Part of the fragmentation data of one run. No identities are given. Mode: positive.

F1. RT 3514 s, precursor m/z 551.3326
383.1422  165
384.1459  39
439.2047  629
440.2082  182
495.2675  999
496.2708  355
551.3312  82

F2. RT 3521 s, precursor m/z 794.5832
184.0091  728
652.7081  41
653.6804  999
663.5405  117
735.6569  34

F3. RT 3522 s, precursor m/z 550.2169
147.0658  53
149.0450  288
207.0326  66
221.0846  999
225.0433  343
239.0952  389
252.2690  70
253.2723  61
264.2688  604
265.2721  668
266.2753  48
281.0514  200
282.2796  108
283.2826  126
295.1033  372
299.0620  186
355.0704  100
369.1222  288

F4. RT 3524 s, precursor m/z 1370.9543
584.7464  54
641.5026  48
669.6152  31
732.5968  41
786.7103  999
787.7079  360
984.1815  48
1005.8270  153
1116.0094  33
1326.6700  48
1350.0397  225
1352.1130  158

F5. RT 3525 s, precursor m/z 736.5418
124.9999  36
184.0734  999
185.0770  234
186.0778  88
294.3154  182
295.3187  186
296.3223  23
551.3276  23

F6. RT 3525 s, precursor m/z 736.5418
184.0370  999
185.0140  223
186.0904  47
294.3049  203
295.3214  196
607.5065  39
663.5808  423

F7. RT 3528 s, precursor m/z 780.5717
184.1159  32
364.4151  32
365.3520  41
387.3577  255
388.3693  427
389.3671  305
390.3786  51
391.3634  55
392.3821  719
393.3587  999
394.3575  493
416.4977  26
419.5024  47
420.4885  28
639.6412  441
721.6650  110
761.8732  57
762.7381  269

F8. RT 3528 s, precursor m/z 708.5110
184.0737  46
495.2660  205
496.2693  466
551.3298  298
552.3327  999
607.3915  155
608.3955  791
664.4586  251

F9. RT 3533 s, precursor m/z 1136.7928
264.2716  44
613.8447  33
614.7649  33
630.6313  130
631.6608  281
632.7651  253
650.8889  27
793.7839  40
794.7397  66
811.8077  37
812.7628  26
956.0474  60
956.8640  135
973.0063  35
973.9087  62
974.8226  63
1118.2174  66
1118.8649  999

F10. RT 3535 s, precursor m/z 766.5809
184.0355  68
264.2281  67
377.4028  47
378.3161  999
379.2554  28
389.3556  531
390.3246  103
585.6840  21
586.7308  90
604.8255  28
611.6953  29
625.6421  398
668.6894  59
707.6000  153
723.6015  73
748.7673  156

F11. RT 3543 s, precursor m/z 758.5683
184.0032  999
429.1633  29
489.3328  29
617.6799  506
633.6652  20
634.6572  24
659.7148  73
660.6561  70
697.7404  24
698.6350  149
699.6165  66

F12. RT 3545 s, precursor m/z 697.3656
323.3749  999
340.1160  253
679.6443  133
680.4547  444

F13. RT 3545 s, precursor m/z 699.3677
153.1786  24
323.3215  724
324.3710  401
340.0634  120
341.1872  66
342.1557  217
439.4991  22
680.8174  78
682.3189  999

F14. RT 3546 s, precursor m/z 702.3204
311.3220  34
313.3237  24
339.3042  291
364.2765  999
390.2841  116
392.3268  182
684.6401  149

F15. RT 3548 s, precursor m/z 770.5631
124.9998  25
146.9819  37
184.0734  999
341.3051  106
565.5189  21
587.4999  24
629.5499  183

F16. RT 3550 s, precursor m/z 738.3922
184.1231  154
185.1360  65
186.1407  97
361.3914  371
378.4154  886
400.3900  142
441.4081  64
592.7941  55
597.6398  148
613.7389  253
614.7001  599
663.7245  171
665.7585  177
679.5742  200
695.7123  999
720.0762  137
720.8164  237
721.7539  55

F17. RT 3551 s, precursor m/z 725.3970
361.4017  228
362.3298  135
364.2971  576
365.3619  247
578.6379  104
579.6072  79
583.5526  56
599.5924  160
600.6194  999
601.6298  450
605.7068  108
627.6443  656
666.6283  800
669.5912  91
681.5831  843
682.6190  407
706.7293  91
707.6196  265

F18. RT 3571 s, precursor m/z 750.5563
184.0001  999
184.9756  221
186.0249  47
364.2829  114
387.2963  46
390.3058  116
392.3813  41
414.3380  23
606.6746  65
607.6431  413
608.6492  284
609.6265  829
625.6135  239
626.6013  303
707.5751  109
732.5971  60

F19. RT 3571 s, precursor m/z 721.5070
95.0854  27
109.1013  23
184.0737  763
185.0772  156
186.0778  64
371.0472  999
580.5396  95

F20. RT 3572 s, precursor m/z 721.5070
183.9900  255
184.9669  41
185.9877  20
371.0412  999
579.6204  42
580.5823  506
703.8375  25

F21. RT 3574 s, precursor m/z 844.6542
184.0772  159
605.6534  47
659.6979  999
660.3495  28
703.5905  135
721.6626  26
746.7318  21
784.6948  125
785.6541  247
786.7701  226
801.7271  107
826.7712  114

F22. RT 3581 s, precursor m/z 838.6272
183.9970  999
184.9714  81
186.0625  31
262.1138  24
653.7107  138
655.7500  23
761.7040  31
778.6839  76
779.7538  145
791.6857  72

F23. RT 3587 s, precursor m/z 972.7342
138.9430  191
184.0740  999
217.9414  163
227.0796  183
281.0234  177
285.3157  174
316.0286  175
438.2288  162
500.0442  166
554.0731  172
622.4494  195
670.7454  197
738.7990  189
790.5344  378

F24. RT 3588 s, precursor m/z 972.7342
486.0163  25
612.7437  35
630.7899  903
648.7563  80
790.7120  21
792.8920  44
810.7949  66
913.5541  22
954.8025  999
955.4954  24

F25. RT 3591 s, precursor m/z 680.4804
297.3708  152
309.3543  115
508.7289  63
535.6417  119
556.7421  80
557.6136  125
568.5126  77
603.5610  102
620.6176  192
621.6379  98
622.8005  158
623.5526  138
624.5730  289
644.6402  86
645.7059  202
661.8511  159
662.7324  999
663.7274  398

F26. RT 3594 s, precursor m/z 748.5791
184.0149  303
605.7014  97
606.8074  265
607.6605  999

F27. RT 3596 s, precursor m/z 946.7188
140.1408  41
146.9824  73
177.7801  43
184.0734  564
252.2704  117
258.2157  41
264.0009  36
264.2688  999
282.2798  115
284.3321  75
392.7078  38
429.1841  34
429.2132  35
471.1104  42
552.3691  39
604.6054  62
944.3610  38

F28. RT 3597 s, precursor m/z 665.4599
346.1652  25
402.2281  30
440.2071  23
495.2663  62
496.2698  219
497.2725  193
551.3296  135
552.3327  832
553.3354  999
608.3953  217
609.3979  393
665.4591  50

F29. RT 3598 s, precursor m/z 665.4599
551.5159  21
552.5045  109
553.4982  66
607.7665  146
608.6104  999
609.4944  644
610.2008  24

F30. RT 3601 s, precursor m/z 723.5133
95.0852  36
124.9987  25
145.1355  21
146.9818  702
163.9024  23
183.1306  21
184.0734  999
185.0770  289
186.0776  165
239.2349  27
384.1111  23
386.3874  21
532.4903  20
577.5190  266
598.5536  178
599.4988  252
610.2529  23
652.8535  25

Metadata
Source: Homo sapiens
Acquired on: LTQ Orbitrap Velos
Sample: treatment: icMERS-CoV infection; method: lipidomics LC-MS/MS, positive mode, HSS T3, LTQ Orbitrap Velos; time: 0 h; material: primary lung fibroblasts
Project: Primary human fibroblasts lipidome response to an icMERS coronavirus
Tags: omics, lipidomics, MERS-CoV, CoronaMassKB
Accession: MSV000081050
